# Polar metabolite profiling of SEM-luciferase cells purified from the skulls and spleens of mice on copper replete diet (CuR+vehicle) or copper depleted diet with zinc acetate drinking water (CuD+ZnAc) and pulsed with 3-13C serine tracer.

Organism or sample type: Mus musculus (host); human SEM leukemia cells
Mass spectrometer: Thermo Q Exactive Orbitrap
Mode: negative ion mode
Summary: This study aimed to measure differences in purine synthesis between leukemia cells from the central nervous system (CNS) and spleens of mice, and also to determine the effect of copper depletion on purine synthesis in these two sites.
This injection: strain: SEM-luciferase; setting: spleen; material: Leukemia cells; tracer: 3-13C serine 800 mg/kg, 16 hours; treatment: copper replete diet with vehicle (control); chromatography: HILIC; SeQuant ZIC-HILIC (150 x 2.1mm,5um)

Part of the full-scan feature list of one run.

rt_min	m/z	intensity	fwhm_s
1.62	153.020	1.7e5	26
1.62	168.009	1.5e5	40
1.62	164.989	1.4e5	54
1.64	592.366	1.9e5	9
1.64	228.994	1.1e5	7
1.66	843.524	3.7e5	13
1.66	341.207	2.1e5	59
1.66	187.134	1.7e5	30
1.68	786.536	3.5e6	12
1.68	810.535	2.6e6	12
1.68	788.552	2.6e6	13
1.68	773.540	2.0e6	12
1.68	834.534	2.0e6	10
1.68	465.306	2.0e6	8
1.68	861.556	1.6e6	12
1.68	769.509	1.4e6	9
1.68	771.524	1.3e6	10
1.68	484.307	1.1e6	9
1.68	795.523	1.0e6	9
1.68	797.539	8.3e5	10
1.68	775.554	8.3e5	10
1.68	819.522	8.0e5	9
1.68	793.509	7.4e5	10
1.68	817.508	6.4e5	9
1.68	808.518	6.3e5	10
1.68	745.508	6.3e5	9
1.68	760.520	6.0e5	12
1.68	838.567	5.6e5	21
1.68	765.186	4.8e5	8
1.68	832.518	4.8e5	9
1.68	833.523	4.8e5	14
1.68	907.538	4.6e5	12
1.68	867.523	4.3e5	10
1.68	392.762	4.3e5	9
1.68	327.191	4.3e5	78
1.68	806.503	3.6e5	12
1.68	841.510	3.6e5	9
1.68	332.175	3.6e5	12
1.68	823.553	3.5e5	7
1.68	98.398	3.4e5	14
1.68	353.217	3.0e5	13
1.68	845.539	2.6e5	9
1.68	909.553	2.4e5	8
1.68	339.184	2.2e5	7
1.68	416.762	2.2e5	7
1.68	201.114	2.1e5	30
1.68	98.396	2.0e5	8
1.68	758.504	1.8e5	7
1.68	871.550	1.5e5	6
1.70	883.541	2.1e6	10
1.70	627.503	2.1e6	14
1.70	473.284	1.2e6	16
1.70	857.525	9.7e5	12
1.70	859.540	9.3e5	12
1.70	461.250	9.2e5	15
1.70	821.538	6.5e5	9
1.70	462.258	6.2e5	8
1.70	782.504	4.7e5	9
1.70	865.509	4.7e5	9
1.70	784.519	4.6e5	21
1.70	881.525	3.0e5	12
1.70	365.344	2.6e5	13
1.70	849.610	2.4e5	8
1.72	766.546	1.7e6	59
1.72	654.306	1.5e6	9
1.72	738.512	7.8e5	38
1.72	762.514	6.0e5	15
1.72	421.228	4.2e5	34
1.72	891.564	4.1e5	28
1.72	307.082	4.0e5	11
1.72	393.770	3.9e5	9
1.72	830.503	3.7e5	8
1.72	737.152	3.7e5	21
1.72	335.297	2.8e5	11
1.72	404.763	2.7e5	15
1.72	285.087	2.3e5	16
1.72	645.171	2.3e5	11
1.72	695.470	2.2e5	8
1.74	265.149	1.9e6	23
1.74	764.529	1.2e6	41
1.74	750.551	9.7e5	68
1.74	570.129	9.0e5	20
1.74	384.057	7.8e5	18
1.74	722.518	7.1e5	71
1.74	337.313	4.4e5	24
1.74	946.364	3.5e5	7
1.74	295.265	3.5e5	10
1.74	481.248	3.4e5	14
1.74	540.161	3.1e5	22
1.74	132.930	2.4e5	13
1.74	250.146	1.8e5	12
1.76	846.593	3.1e6	75
1.76	307.265	2.9e6	16
1.76	248.080	1.5e6	16
1.76	742.544	8.3e5	72
1.76	333.281	7.5e5	7
1.76	277.218	5.7e5	17
1.76	297.281	5.3e5	9
1.76	328.287	4.9e5	18
1.76	359.297	4.5e5	10
1.76	305.019	3.6e5	10
1.76	353.201	2.8e5	9
1.76	357.281	2.6e5	6
1.76	626.275	2.6e5	9
1.76	325.169	2.4e5	7
1.76	697.296	2.4e5	7
1.78	327.234	3.1e6	14
1.78	382.006	3.1e6	22
1.78	870.593	2.5e6	75
1.78	309.281	2.5e6	14
1.78	329.250	2.5e6	15
1.78	866.562	2.0e6	49
1.78	269.249	1.2e6	23
1.78	482.256	1.2e6	20
1.78	485.993	1.2e6	23
1.78	241.218	1.1e6	21
1.78	869.581	1.0e6	59
1.78	369.981	7.5e5	10
1.78	828.580	6.8e5	38
1.78	890.561	6.5e5	33
1.78	816.544	6.2e5	48
1.78	574.133	6.1e5	25
1.78	312.292	5.9e5	21
1.78	894.591	5.7e5	44
1.78	615.173	4.9e5	16
1.78	311.297	4.5e5	17
1.78	268.984	4.1e5	7
1.78	282.281	4.0e5	13
1.78	267.234	3.7e5	19
1.78	761.522	3.2e5	10
1.78	135.987	3.1e5	10
1.78	91.717	2.4e5	13
1.78	393.264	2.4e5	13
1.80	844.577	3.6e6	65
1.80	253.218	2.7e6	19
1.80	423.021	1.6e6	23
1.80	352.972	1.4e6	19
1.80	180.013	1.3e6	22
1.80	367.266	1.1e6	16
1.80	447.135	1.0e6	14
1.80	269.213	1.0e6	33
1.80	260.993	9.5e5	21
1.80	336.022	7.2e5	25
1.80	226.007	6.7e5	16
1.80	284.260	6.4e5	18
1.80	410.002	5.2e5	25
1.80	892.575	5.1e5	54
1.80	456.965	4.4e5	9
1.80	363.979	3.8e5	24
1.80	571.132	2.7e5	16
1.81	155.001	3.3e6	24
1.81	251.096	2.5e6	17
1.81	308.982	1.4e6	23
1.81	379.028	1.2e6	22
1.81	239.129	1.1e6	26
1.81	244.009	9.1e5	23
1.81	259.985	8.5e5	22
1.81	271.228	8.4e5	28
1.81	764.569	7.3e5	24
1.81	91.030	7.0e5	6
1.81	366.983	6.1e5	21
1.81	765.533	5.3e5	42
1.81	741.530	4.4e5	49
1.81	338.108	3.4e5	17
1.81	423.232	3.3e5	6
1.81	945.360	3.3e5	10
1.81	270.135	2.2e5	16
1.83	334.018	3.5e6	22
1.83	381.013	3.0e6	22
1.83	307.990	2.0e6	22
1.83	391.025	2.0e6	19
1.83	378.987	1.2e6	22
1.83	335.010	1.2e6	22
1.83	422.974	1.1e6	19
1.83	123.015	8.3e5	80
1.83	671.389	6.0e5	11
1.83	422.959	6.0e5	22
1.83	236.106	5.8e5	29
1.83	295.156	5.3e5	23
1.83	325.167	5.2e5	32
1.83	313.239	4.9e5	24
1.83	193.160	4.1e5	17
1.83	599.321	3.0e5	18
1.85	845.581	2.0e6	64
1.85	422.968	1.8e6	22
1.85	378.982	1.6e6	22
1.85	368.573	1.2e6	19
1.85	792.545	1.0e6	23
1.85	209.155	6.6e5	20
1.85	227.166	5.4e5	25
1.85	299.260	5.0e5	22
1.85	295.229	4.2e5	9
1.85	195.140	4.0e5	25
1.85	207.140	3.1e5	25
1.85	204.914	2.9e5	18
1.85	220.147	2.1e5	7
1.85	93.620	1.9e5	10
1.87	868.577	2.2e6	63
1.87	199.171	1.6e6	29
1.87	763.567	1.3e6	21
1.87	822.582	6.6e5	23
1.87	539.308	5.5e5	17
1.87	804.581	4.6e5	23
1.87	426.988	4.3e5	23
1.87	715.417	4.2e5	16
1.87	829.583	3.8e5	23
1.87	255.197	3.0e5	18
1.89	740.528	9.9e5	54
1.89	798.254	9.5e5	17
1.89	185.969	9.0e5	24
1.89	416.948	7.2e5	21
1.89	221.155	6.9e5	29
1.89	223.134	6.4e5	24
1.89	239.060	6.3e5	14
1.89	743.546	6.0e5	28
1.89	627.363	5.4e5	17
1.89	241.181	5.1e5	24
1.89	840.545	4.1e5	19
1.89	914.559	3.9e5	17
1.89	223.029	3.6e5	14
1.89	422.765	3.2e5	13
1.89	94.993	2.4e5	14
1.91	364.987	3.5e6	21
1.91	368.071	3.2e6	21
1.91	265.029	2.7e6	21
1.91	155.993	2.3e6	30
1.91	554.134	1.5e6	19
1.91	849.006	1.4e6	18
1.91	297.244	9.8e5	32
1.91	269.140	9.7e5	21
1.91	224.003	8.5e5	21
1.91	253.145	8.2e5	20
1.91	350.017	7.3e5	22
1.91	556.167	7.2e5	16
1.91	349.978	6.4e5	14
1.91	388.062	6.4e5	18
1.91	410.979	5.3e5	18
1.91	337.014	5.1e5	24
1.91	495.282	5.0e5	21
1.91	283.192	4.7e5	30
1.91	105.751	4.6e5	23
1.91	243.197	4.3e5	24
1.91	498.290	4.1e5	17
1.91	409.986	4.0e5	21
1.91	321.210	4.0e5	23
1.91	257.990	4.0e5	21
1.91	404.119	3.9e5	17
1.91	94.754	3.7e5	19
1.91	451.256	3.6e5	16
1.91	470.256	3.5e5	23
1.91	423.236	3.4e5	8
1.91	229.181	3.4e5	20
1.91	107.992	3.1e5	11
1.93	243.017	1.8e6	21
1.93	420.034	1.2e6	21
1.93	327.181	8.4e5	90
1.93	394.008	7.5e5	21
1.93	583.335	7.2e5	14
1.93	456.941	5.2e5	21
1.93	503.974	4.9e5	13
1.93	817.547	3.6e5	18
1.93	486.996	3.4e5	18
1.93	768.553	3.1e5	31
1.93	536.506	2.9e5	15
1.95	249.150	6.6e5	23
1.95	458.971	5.1e5	16
1.95	179.018	3.6e5	19
1.95	806.596	3.0e5	11
1.97	408.982	2.3e6	22
1.97	275.980	1.5e6	24
1.97	393.023	1.1e6	17
1.97	158.127	7.7e5	21
1.97	365.990	6.8e5	21
1.97	480.311	6.5e5	23
1.97	168.967	5.9e5	15
1.97	850.007	4.2e5	19
1.97	120.057	4.0e5	13
1.97	854.597	3.8e5	23
1.97	334.002	3.8e5	21
1.97	241.073	3.6e5	17
1.97	893.578	3.4e5	28
1.97	315.198	3.4e5	14
1.97	299.150	3.3e5	37
1.97	351.219	3.0e5	25
1.97	714.512	2.9e5	9
1.97	91.717	2.7e5	14
1.97	235.171	2.4e5	10
1.97	257.213	2.3e5	13
1.99	556.328	2.2e6	18
1.99	584.360	2.0e6	22
1.99	506.980	1.5e6	23
1.99	276.988	1.4e6	21
1.99	277.181	6.8e5	29
1.99	582.344	5.5e5	20
1.99	382.999	5.3e5	15
1.99	314.951	5.1e5	25
1.99	352.982	5.0e5	13
1.99	409.238	4.9e5	20
1.99	226.009	4.6e5	9
1.99	293.140	4.3e5	67
1.99	251.483	4.2e5	8
1.99	341.061	4.2e5	17
1.99	383.009	3.8e5	11
1.99	291.161	3.7e5	20
1.99	333.208	3.4e5	18
1.99	134.895	3.1e5	15
1.99	313.175	3.1e5	84
1.99	200.174	2.6e5	9
2.01	289.981	2.4e6	21
2.01	213.187	5.8e5	30
2.01	226.008	5.7e5	22
2.01	270.208	4.9e5	22
2.01	285.208	4.9e5	33
2.01	154.997	4.6e5	6
2.01	229.018	4.4e5	24
2.01	255.124	3.8e5	25
2.01	515.681	3.7e5	8
2.01	896.605	3.6e5	53
2.01	437.268	3.6e5	17
2.01	257.177	3.6e5	23
2.01	351.005	3.2e5	19
2.01	256.192	3.0e5	13
2.01	271.192	2.9e5	20
2.01	390.241	2.8e5	17
2.01	376.974	2.8e5	10
2.01	262.065	2.7e5	9
2.01	197.155	2.4e5	10
2.01	435.253	2.3e5	7
2.03	206.164	1.3e6	30
2.03	269.132	1.0e6	38
2.03	212.003	9.6e5	26
2.03	290.991	3.8e5	21
2.03	332.985	3.7e5	10
2.03	255.161	3.6e5	21
2.03	267.161	3.4e5	18
2.03	264.159	3.2e5	11
2.03	311.224	3.1e5	28
2.03	460.330	2.8e5	7
2.03	153.991	2.2e5	7
2.04	258.008	3.7e6	18
2.04	457.055	2.1e6	11
2.04	274.003	2.1e6	21
2.04	210.041	1.4e6	26
2.04	185.155	7.8e5	20
2.04	240.034	5.5e5	23
2.04	413.065	5.4e5	13
2.04	514.674	4.8e5	20
2.04	335.224	4.3e5	23
2.04	389.129	3.9e5	9
2.04	366.064	3.8e5	11
2.04	212.166	3.3e5	17
2.04	329.235	2.8e5	10
2.04	673.370	2.7e5	10
2.06	106.041	2.5e6	17
2.06	83.025	1.2e6	133
2.06	344.036	9.0e5	21
2.06	219.176	8.9e5	24
2.06	255.033	8.6e5	14
2.06	233.155	8.4e5	16
2.06	211.135	8.3e5	18
2.06	215.166	4.5e5	18
2.06	589.346	4.2e5	10
2.06	629.342	3.9e5	15
2.06	114.936	3.6e5	63
2.06	225.150	3.6e5	21
2.06	341.207	3.3e5	13
2.06	247.171	2.6e5	17
2.08	171.139	3.3e6	21
2.08	221.082	1.7e6	34
2.08	212.012	1.6e6	14
2.08	322.619	7.8e5	11
2.08	243.034	6.8e5	13
2.08	557.331	6.6e5	18
2.08	187.134	5.6e5	22
2.08	211.098	5.3e5	20
2.08	541.288	3.9e5	11
2.08	457.267	3.8e5	10
2.08	359.173	3.5e5	13
2.08	242.053	3.1e5	8
2.10	167.005	1.8e6	92
2.10	646.248	1.5e6	15
2.10	302.061	1.1e6	13
2.10	313.165	7.9e5	75
2.10	393.982	6.8e5	10
2.10	213.150	6.5e5	22
2.10	201.114	6.2e5	23
2.10	199.134	5.6e5	23
2.10	167.039	4.9e5	10
2.10	183.013	4.9e5	41
2.10	297.172	4.2e5	29
2.10	413.241	4.0e5	14
2.10	177.093	4.0e5	16
2.10	201.150	3.7e5	24
2.10	213.114	3.6e5	14
2.10	225.187	3.4e5	18
2.10	331.193	3.2e5	8
2.10	580.328	3.2e5	9
2.10	633.374	3.2e5	13
2.10	349.203	2.9e5	10
2.10	181.054	2.7e5	6
